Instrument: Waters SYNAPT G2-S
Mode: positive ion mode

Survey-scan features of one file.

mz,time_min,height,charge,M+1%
549.4827,20.22,5.6e2,-,-
747.5286,20.22,4.9e2,-,-
226.1441,20.22,4.0e2,-,-
431.0840,20.22,3.8e2,-,-
323.1299,20.22,3.1e2,-,-
429.0918,20.28,1.3e3,-,-
320.7160,20.28,1.3e3,-,-
752.2470,20.28,9.9e2,-,-
673.3409,20.28,6.5e2,-,-
239.1464,20.28,6.1e2,-,-
517.3505,20.28,6.0e2,-,-
399.3573,20.28,5.3e2,-,-
804.6483,20.28,4.8e2,-,-
497.2402,20.36,1.2e3,-,-
129.1026,20.36,9.7e2,-,-
789.6293,20.36,8.3e2,-,-
621.3902,20.36,8.1e2,-,-
844.6709,20.36,8.1e2,-,-
133.0871,20.36,8.0e2,-,-
603.5269,20.36,7.7e2,-,-
786.5896,20.36,7.2e2,-,-
382.2569,20.36,5.4e2,-,-
605.3958,20.36,5.2e2,-,-
331.1507,20.36,5.2e2,-,-
327.0748,20.36,4.2e2,-,-
468.5800,20.42,7.1e2,-,-
517.3436,20.42,6.8e2,-,-
839.6468,20.42,6.2e2,-,-
540.4457,20.42,5.0e2,-,-
313.3216,20.42,4.7e2,-,-
351.0956,20.42,4.6e2,-,-
170.1303,20.50,1.2e3,-,-
439.1938,20.50,9.8e2,-,-
144.1017,20.50,6.5e2,-,-
805.4127,20.50,5.5e2,-,-
801.6230,20.50,4.4e2,-,-
111.0922,20.56,1.3e3,-,-
349.1827,20.56,1.2e3,-,-
665.4243,20.56,6.7e2,-,-
427.3903,20.56,6.7e2,-,-
843.6940,20.56,6.5e2,-,-
790.5835,20.56,5.8e2,-,-
476.3002,20.56,5.4e2,-,-
811.5917,20.56,4.1e2,-,-
843.6778,20.64,1.2e3,-,-
816.6391,20.64,9.4e2,-,-
693.4405,20.64,7.4e2,-,-
347.3117,20.64,7.1e2,-,-
516.5375,20.64,6.5e2,-,-
661.4639,20.64,5.9e2,-,-
489.3238,20.64,5.5e2,-,-
185.1648,20.64,3.9e2,-,-
274.1708,20.64,3.5e2,-,-
835.7570,20.64,3.4e2,-,-
374.3402,20.70,9.4e2,-,-
753.2366,20.70,8.2e2,-,-
262.7582,20.70,6.0e2,-,-
280.1905,20.70,5.9e2,-,-
365.2749,20.70,5.5e2,-,-
402.4076,20.70,5.4e2,-,-
517.3324,20.70,4.6e2,-,-
370.3857,20.70,4.1e2,-,-
244.7867,20.76,6.7e2,-,-
561.3773,20.76,6.3e2,-,-
523.2994,20.76,5.3e2,-,-
835.2477,20.84,2.0e3,-,-
723.5204,20.84,8.7e2,-,-
846.6853,20.84,5.0e2,-,-
571.2715,20.84,4.8e2,-,-
311.2974,20.84,4.4e2,-,-
272.2571,20.84,4.0e2,-,-
472.5738,20.84,3.9e2,-,-
533.3377,20.90,7.8e2,-,-
709.4495,20.90,6.6e2,-,-
655.3785,20.90,6.4e2,-,-
407.3360,20.90,5.6e2,-,-
479.2757,20.90,4.3e2,-,-
281.0997,20.90,4.1e2,-,-
762.2078,20.98,1.4e3,-,-
787.5903,20.98,9.7e2,-,-
752.6357,20.98,7.2e2,-,-
431.0848,20.98,4.7e2,-,-
705.4823,20.98,4.6e2,-,-
837.5910,20.98,3.6e2,-,-
539.1614,21.04,8.7e2,-,-
788.6026,21.04,8.3e2,-,-
376.3549,21.04,8.1e2,-,-
473.3070,21.04,6.9e2,-,-
266.1965,21.04,6.8e2,-,-
677.4690,21.04,5.9e2,-,-
652.4037,21.04,3.7e2,-,-
672.5242,21.04,3.6e2,-,-
154.1226,21.04,3.6e2,-,-
104.1074,21.12,1.9e3,-,-
343.2945,21.12,1.2e3,-,-
665.4148,21.12,6.9e2,-,-
473.3213,21.12,6.0e2,-,-
334.6930,21.12,4.9e2,-,-
431.3902,21.12,4.8e2,-,-
605.3852,21.12,4.1e2,-,-
